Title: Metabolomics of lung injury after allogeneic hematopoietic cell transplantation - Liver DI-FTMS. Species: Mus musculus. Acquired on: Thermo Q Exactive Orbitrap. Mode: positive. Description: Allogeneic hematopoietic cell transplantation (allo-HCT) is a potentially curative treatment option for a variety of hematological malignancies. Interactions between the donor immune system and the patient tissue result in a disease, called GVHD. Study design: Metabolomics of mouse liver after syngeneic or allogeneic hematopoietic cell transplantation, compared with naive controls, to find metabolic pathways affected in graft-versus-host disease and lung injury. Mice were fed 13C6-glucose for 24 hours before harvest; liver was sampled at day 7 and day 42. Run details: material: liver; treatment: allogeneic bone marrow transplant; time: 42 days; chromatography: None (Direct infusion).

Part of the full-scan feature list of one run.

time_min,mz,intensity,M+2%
9.51,920.770,6.3e6,-
9.51,388.394,4.5e6,-
9.51,916.862,1.2e6,-
9.51,908.782,1.1e6,-
9.51,880.743,1.1e6,-
9.51,796.634,1.0e6,-
9.51,919.873,8.3e5,-
9.60,905.763,1.4e6,-
9.60,776.638,1.0e6,-
9.68,931.816,5.1e5,-
9.77,173.449,1.0e6,-
9.77,938.759,6.4e5,-
9.86,817.624,1.5e6,-
9.95,926.816,1.9e6,-
9.95,946.785,1.9e6,-
9.95,910.842,1.9e6,-
9.95,912.849,1.5e6,-
9.95,794.627,1.4e6,-
9.95,795.564,7.1e5,-
9.95,681.651,6.4e5,-
9.95,636.556,5.4e5,-
10.04,820.739,1.6e6,-
10.04,937.836,5.5e5,-
10.13,830.773,6.0e5,-
